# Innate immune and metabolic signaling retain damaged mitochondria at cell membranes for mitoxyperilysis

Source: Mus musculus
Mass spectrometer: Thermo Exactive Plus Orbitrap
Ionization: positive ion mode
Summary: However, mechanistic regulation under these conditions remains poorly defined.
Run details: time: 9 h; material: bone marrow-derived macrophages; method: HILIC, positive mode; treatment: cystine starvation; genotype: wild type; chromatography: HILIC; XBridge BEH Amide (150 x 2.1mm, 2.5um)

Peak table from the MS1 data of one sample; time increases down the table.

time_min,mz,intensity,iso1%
13.64,819.284,5.5e5,29
13.64,465.344,5.2e5,-
13.64,680.886,4.9e5,94
13.64,700.882,4.4e5,-
13.64,328.137,4.3e5,-
13.64,307.043,4.1e5,-
13.64,336.136,3.7e5,-
13.64,513.266,3.6e5,-
13.64,146.117,3.1e5,-
13.64,204.123,2.8e5,-
13.64,179.131,2.4e5,-
13.64,133.049,2.4e5,-
13.64,711.873,2.3e5,-
13.68,274.091,1.6e6,-
13.68,292.102,1.2e6,13
13.68,669.896,6.1e5,79
13.72,173.165,8.5e5,-
13.72,60.081,6.2e5,-
13.76,104.135,1.3e6,-
13.76,157.133,1.2e6,-
13.76,552.059,2.6e5,-
13.76,165.139,2.5e5,-
13.76,720.948,2.4e5,-
13.80,245.180,2.3e6,-
13.80,499.056,7.7e5,-
13.80,442.059,7.4e5,-
13.80,259.205,2.9e5,-
13.80,164.139,2.4e5,-
13.84,104.079,1.2e6,-
13.84,104.134,8.7e5,-
13.84,304.165,7.9e5,-
13.84,104.095,4.2e5,-
13.84,707.073,4.1e5,-
13.84,245.189,2.7e5,-
13.84,104.136,2.3e5,-
13.84,397.043,2.2e5,-
13.88,711.067,2.7e6,9
13.88,446.053,2.1e6,-
13.88,444.056,2.0e6,-
13.88,717.058,1.5e6,-
13.88,448.050,1.3e6,-
13.88,391.052,1.3e6,-
13.88,393.049,1.3e6,-
13.88,368.159,1.1e6,22
13.88,395.046,7.3e5,-
13.88,389.055,6.2e5,-
13.88,450.047,5.9e5,-
13.88,501.053,5.5e5,-
13.88,614.380,2.6e5,68
13.88,339.046,2.3e5,-
13.88,554.055,2.3e5,-
13.88,182.084,2.2e5,-
13.92,709.070,1.4e6,-
13.92,344.040,7.0e5,-
13.92,127.123,6.4e5,-
13.92,719.055,6.0e5,-
13.92,155.154,2.6e5,-
13.96,342.043,2.7e6,-
13.96,72.081,2.4e6,-
13.96,287.043,1.3e6,-
13.96,134.117,6.4e5,-
13.96,289.040,4.8e5,-
13.96,199.180,4.2e5,-
13.96,84.081,3.8e5,-
13.96,157.097,2.8e5,-
13.96,332.217,2.5e5,-
13.96,185.165,2.3e5,-
14.00,285.046,2.1e6,-
14.00,265.154,1.7e6,15
14.00,283.049,1.3e6,-
14.00,181.037,1.1e6,-
14.00,495.238,6.2e5,-
14.00,533.355,5.2e5,62
14.00,117.102,4.7e5,-
14.00,232.043,4.7e5,-
14.00,88.063,4.5e5,-
14.00,336.191,3.8e5,20
14.00,524.350,3.3e5,75
14.00,310.131,2.6e5,-
14.00,105.090,2.4e5,-
14.04,116.082,1.5e6,-
14.04,60.056,9.8e5,-
14.04,124.087,6.7e5,-
14.04,258.169,5.7e5,-
14.04,85.076,3.1e5,-
14.04,328.222,2.6e5,-
14.12,102.091,1.6e6,-
14.12,461.253,1.1e6,20
14.12,496.165,1.0e6,20
14.12,862.621,7.5e5,45
14.12,844.610,2.3e5,48
14.16,102.128,1.8e6,9
14.16,104.082,1.6e6,-
14.16,136.062,7.7e5,-
14.16,332.180,6.7e5,-
14.16,87.092,6.3e5,-
14.16,114.066,5.1e5,-
14.16,230.046,4.0e5,-
14.16,120.045,3.6e5,-
14.16,781.433,3.0e5,-
14.16,234.040,2.3e5,-
14.16,520.508,2.2e5,-
14.16,147.113,2.2e5,-
14.16,179.131,2.2e5,-
14.20,150.112,2.7e6,-
14.20,236.094,1.9e6,10
14.20,170.060,1.7e6,-
14.20,263.142,1.4e6,9
14.20,93.070,1.2e6,-
14.20,118.123,9.4e5,-
14.20,111.092,8.7e5,-
14.20,91.054,7.6e5,-
14.20,189.068,6.9e5,-
14.20,221.092,5.0e5,-
14.20,160.075,4.9e5,-
14.20,142.065,4.7e5,-
14.20,86.060,3.9e5,-
14.20,291.639,3.0e5,-
14.20,219.047,2.8e5,-
14.20,204.069,2.8e5,-
14.20,71.037,2.8e5,-
14.20,127.098,2.7e5,-
14.23,77.038,1.8e6,-
14.23,129.102,1.5e6,-
14.23,227.079,1.2e6,-
14.23,279.136,1.2e6,-
14.23,130.065,1.1e6,-
14.23,143.073,9.3e5,-
14.23,239.248,8.3e5,-
14.23,128.053,8.0e5,-
14.23,206.094,6.4e5,20
14.23,120.045,6.2e5,-
14.23,245.058,6.1e5,-
14.23,113.107,4.9e5,-
14.23,178.053,4.4e5,-
14.23,157.076,4.3e5,-
14.23,296.993,4.2e5,-
14.23,147.011,4.2e5,-
14.23,332.217,3.7e5,-
14.23,160.043,3.4e5,-
14.23,206.084,3.2e5,-
14.23,188.138,3.2e5,-
14.23,115.054,3.1e5,-
14.27,107.049,3.0e6,12
14.27,167.083,2.4e6,12
14.27,121.078,2.3e6,-
14.27,91.054,2.1e6,-
14.27,88.076,2.1e6,-
14.27,257.982,1.9e6,13
14.27,190.086,1.3e6,-
14.27,506.242,1.3e6,39
14.27,255.981,1.0e6,-
14.27,119.073,9.0e5,-
14.27,105.070,7.1e5,-
14.27,79.054,7.0e5,-
14.27,121.065,6.2e5,-
14.27,189.058,6.1e5,-
14.27,165.137,6.0e5,-
14.27,148.075,5.5e5,-
14.27,497.059,5.3e5,-
14.27,382.207,4.9e5,-
14.27,115.957,4.7e5,-
14.27,165.021,4.5e5,-
14.27,210.050,4.1e5,-
14.27,261.974,4.0e5,-
14.27,159.113,3.3e5,-
14.27,104.062,3.2e5,-
14.27,74.023,2.8e5,-
14.27,257.979,2.7e5,-
14.27,127.086,2.6e5,-
14.27,251.045,2.5e5,-
14.27,164.037,2.4e5,-
14.27,299.008,2.3e5,-
14.27,407.228,2.3e5,-
14.31,208.063,1.6e6,-
14.31,120.046,1.1e6,-
14.31,282.026,8.6e5,-
14.31,800.965,4.1e5,98
14.31,788.459,3.6e5,-
14.31,176.037,3.2e5,-
14.31,203.223,3.1e5,-
14.31,207.079,3.0e5,-
14.31,359.228,2.9e5,-
14.31,309.126,2.6e5,-
14.31,836.961,2.5e5,119
14.31,320.126,2.4e5,-
14.31,284.022,2.3e5,-
14.35,814.981,9.4e5,101
14.35,166.029,8.7e5,-
14.35,134.117,7.1e5,-
14.35,190.053,5.5e5,-
14.35,773.941,4.7e5,57
14.35,371.314,4.6e5,-
14.35,120.116,3.5e5,-
14.35,156.984,3.3e5,-
14.35,164.139,2.9e5,-
14.35,389.076,2.6e5,-
14.35,166.108,2.5e5,-
14.35,175.119,2.4e5,-
14.39,209.092,2.6e6,12
